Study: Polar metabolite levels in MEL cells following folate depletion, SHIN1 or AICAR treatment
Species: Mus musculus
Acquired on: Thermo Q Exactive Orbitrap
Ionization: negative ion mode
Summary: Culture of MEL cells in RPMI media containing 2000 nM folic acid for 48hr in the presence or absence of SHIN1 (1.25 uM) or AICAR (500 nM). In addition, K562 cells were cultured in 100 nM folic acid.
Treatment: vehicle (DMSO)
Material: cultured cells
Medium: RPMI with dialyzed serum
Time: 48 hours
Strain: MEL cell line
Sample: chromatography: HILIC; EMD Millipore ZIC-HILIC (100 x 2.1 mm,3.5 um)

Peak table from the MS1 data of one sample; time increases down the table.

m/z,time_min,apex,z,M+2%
202.011,7.27,9.1e5,-,-
250.020,7.27,8.4e5,-,-
187.012,7.27,7.9e5,-,-
260.040,7.27,7.5e5,-,-
119.035,7.27,5.8e5,-,-
300.072,7.27,5.2e5,-,-
361.041,7.27,5.1e5,-,-
155.009,7.27,5.0e5,-,-
258.061,7.27,4.3e5,-,-
203.067,7.27,4.3e5,-,-
170.009,7.27,4.1e5,-,-
334.041,7.27,3.8e5,-,-
302.051,7.27,3.6e5,-,-
139.015,7.27,3.2e5,-,-
295.066,7.27,2.8e5,-,-
316.067,7.27,2.7e5,-,-
231.062,7.27,2.5e5,-,-
116.071,7.27,2.5e5,-,-
274.056,7.27,2.5e5,-,-
255.062,7.27,2.2e5,-,-
349.088,7.27,1.4e5,-,-
74.025,7.31,8.7e5,-,-
118.014,7.31,8.4e5,-,-
189.003,7.31,7.9e5,-,-
259.009,7.31,7.8e5,-,-
200.020,7.31,7.4e5,-,-
293.051,7.31,7.1e5,-,-
172.025,7.31,7.0e5,-,-
146.046,7.31,6.8e5,-,-
128.983,7.31,6.7e5,-,-
335.061,7.31,6.3e5,-,-
125.996,7.31,6.3e5,-,-
263.040,7.31,6.3e5,-,-
344.062,7.31,6.1e5,-,-
139.999,7.31,6.0e5,-,-
72.993,7.31,5.6e5,-,-
322.041,7.31,5.4e5,-,-
247.026,7.31,5.3e5,-,-
350.109,7.31,5.3e5,-,-
265.001,7.31,5.1e5,-,-
202.035,7.31,5.0e5,-,-
161.045,7.31,4.9e5,-,-
101.005,7.31,4.8e5,-,-
291.035,7.31,4.6e5,-,-
407.063,7.31,4.5e5,-,-
379.052,7.31,4.4e5,-,-
193.035,7.31,4.2e5,-,-
251.040,7.31,4.0e5,-,-
238.020,7.31,3.9e5,-,-
408.059,7.31,3.9e5,-,-
286.056,7.31,3.5e5,-,-
156.030,7.31,3.4e5,-,-
306.051,7.31,3.1e5,-,-
246.061,7.31,3.0e5,-,-
142.014,7.31,3.0e5,-,-
112.051,7.31,2.9e5,-,-
131.035,7.31,2.8e5,-,-
113.024,7.31,2.8e5,-,-
232.046,7.31,2.6e5,-,-
168.030,7.31,2.6e5,-,-
331.030,7.31,2.3e5,-,-
290.051,7.31,2.3e5,-,-
198.040,7.31,2.3e5,-,-
374.072,7.31,2.3e5,-,-
126.019,7.31,2.2e5,-,-
362.072,7.31,2.2e5,-,-
271.007,7.31,2.0e5,-,-
115.040,7.31,2.0e5,-,-
204.051,7.31,2.0e5,-,-
204.014,7.31,1.9e5,-,-
215.067,7.31,1.9e5,-,-
373.089,7.31,1.8e5,-,-
348.056,7.31,1.6e5,-,-
270.074,7.31,1.5e5,-,-
272.041,7.31,1.5e5,-,-
278.051,7.31,1.5e5,-,-
341.062,7.31,1.5e5,-,-
230.030,7.31,1.4e5,-,-
192.051,7.31,1.3e5,-,-
321.065,7.31,1.3e5,-,-
91.720,7.31,8.2e4,-,-
76.012,7.35,8.3e5,-,-
219.014,7.35,8.2e5,-,-
218.030,7.35,8.0e5,-,-
87.009,7.35,7.7e5,-,-
349.041,7.35,7.6e5,-,-
231.014,7.35,6.8e5,-,-
245.030,7.35,6.0e5,-,-
171.041,7.35,5.1e5,-,-
71.014,7.35,4.9e5,-,-
245.010,7.35,4.7e5,-,-
86.001,7.35,4.2e5,-,-
333.046,7.35,3.6e5,-,-
243.014,7.35,3.6e5,-,-
199.024,7.35,3.5e5,-,-
393.048,7.35,3.2e5,-,-
116.983,7.35,3.0e5,-,-
173.056,7.35,3.0e5,-,-
162.041,7.35,2.4e5,-,-
285.024,7.35,2.3e5,-,-
